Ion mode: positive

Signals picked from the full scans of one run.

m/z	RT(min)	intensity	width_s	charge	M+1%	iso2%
498.501	17.62	2.0e1	4	-	-	-
642.587	17.63	4.3e1	5	-	-	-
671.626	17.63	4.3e1	5	-	-	-
738.724	17.63	3.8e1	5	-	-	-
613.548	17.64	4.2e1	8	-	-	-
401.287	17.64	3.8e1	15	-	-	-
129.991	17.64	3.3e1	30	-	-	-
518.465	17.64	2.6e1	8	-	-	-
528.422	17.64	2.1e1	3	-	-	-
401.944	17.64	2.0e1	6	-	-	-
281.947	17.64	1.2e1	5	-	-	-
751.539	17.65	4.7e1	9	-	-	-
736.704	17.65	4.7e1	9	-	-	-
617.585	17.65	4.5e1	4	-	-	-
534.501	17.65	4.5e1	14	-	-	-
689.676	17.65	4.2e1	4	-	-	-
587.528	17.65	3.8e1	8	-	-	-
556.587	17.65	3.1e1	3	-	-	-
510.503	17.65	2.9e1	4	-	-	-
508.489	17.65	2.9e1	7	-	-	-
530.842	17.65	1.5e1	3	-	-	-
197.983	17.65	1.4e1	4	-	-	-
684.635	17.66	5.1e1	4	-	-	-
742.678	17.66	3.4e1	3	-	-	-
496.481	17.66	2.8e1	11	-	-	-
273.169	17.66	2.7e1	4	-	-	-
757.680	17.66	1.8e1	4	-	-	-
242.931	17.66	1.7e1	5	-	-	-
541.566	17.66	1.6e1	3	-	-	-
619.595	17.67	5.4e1	4	-	-	-
691.681	17.67	5.3e1	6	-	-	-
614.549	17.67	5.1e1	3	-	-	-
667.618	17.67	4.3e1	4	-	-	-
561.520	17.67	4.0e1	8	-	-	-
597.613	17.67	3.5e1	8	-	-	-
341.272	17.67	1.9e1	8	-	-	-
533.360	17.67	1.8e1	4	-	-	-
790.763	17.67	1.8e1	5	-	-	-
641.587	17.67	4.1e1	5	-	-	-
533.485	17.67	3.8e1	11	-	-	-
531.454	17.67	3.6e1	3	-	-	-
713.661	17.67	3.5e1	2	-	-	-
521.493	17.67	3.1e1	5	-	-	-
506.468	17.67	2.6e1	5	-	-	-
673.643	17.68	4.7e1	9	-	-	-
549.510	17.68	4.3e1	6	-	-	-
573.522	17.68	4.1e1	5	-	-	-
711.652	17.68	3.7e1	6	-	-	-
740.687	17.68	3.2e1	9	-	-	-
583.597	17.68	2.9e1	7	-	-	-
731.613	17.68	2.1e1	3	-	-	-
495.468	17.68	1.9e1	3	-	-	-
589.556	17.69	4.8e1	7	-	-	-
484.399	17.69	2.6e1	3	-	-	-
489.348	17.69	2.3e1	3	-	-	-
527.549	17.69	1.7e1	9	-	-	-
657.606	17.70	5.0e1	6	-	-	-
698.656	17.70	4.5e1	10	-	-	-
551.528	17.70	4.5e1	9	-	-	-
655.600	17.70	4.1e1	4	-	-	-
724.693	17.70	4.1e1	5	-	-	-
478.439	17.70	1.9e1	6	-	-	-
500.523	17.70	1.2e1	7	-	-	-
704.693	17.71	5.1e1	5	-	-	-
493.446	17.71	2.5e1	5	-	-	-
415.301	17.71	2.4e1	5	-	-	-
549.518	17.72	4.7e1	8	-	-	-
573.510	17.72	4.1e1	5	-	-	-
512.514	17.72	2.9e1	9	-	-	-
759.666	17.72	2.5e1	4	-	-	-
752.538	17.72	2.5e1	4	-	-	-
371.279	17.72	2.1e1	3	-	-	-
714.682	17.72	5.0e1	11	-	-	-
615.562	17.72	4.9e1	9	-	-	-
663.486	17.72	3.8e1	3	-	-	-
555.578	17.72	2.7e1	5	-	-	-
765.520	17.72	2.4e1	5	-	-	-
542.574	17.72	2.0e1	5	-	-	-
708.704	17.73	4.1e1	3	-	-	-
526.540	17.73	3.9e1	5	-	-	-
510.508	17.73	3.6e1	5	-	-	-
477.414	17.73	1.8e1	3	-	-	-
513.417	17.73	1.7e1	3	-	-	-
672.645	17.74	4.9e1	5	-	-	-
669.610	17.74	4.7e1	10	-	-	-
546.504	17.74	4.3e1	22	-	-	-
703.682	17.74	4.1e1	5	-	-	-
625.653	17.74	3.5e1	8	-	-	-
505.448	17.74	3.3e1	9	-	-	-
440.370	17.74	2.6e1	3	-	-	-
556.579	17.74	2.3e1	6	-	-	-
553.546	17.75	5.3e1	5	-	-	-
539.532	17.75	5.0e1	10	-	-	-
524.525	17.75	5.0e1	6	-	-	-
615.548	17.75	4.7e1	5	-	-	-
786.751	17.75	2.8e1	3	-	-	-
304.979	17.75	1.5e1	5	-	-	-
147.937	17.75	1.3e1	4	-	-	-
574.530	17.76	5.0e1	4	-	-	-
601.547	17.76	4.9e1	3	-	-	-
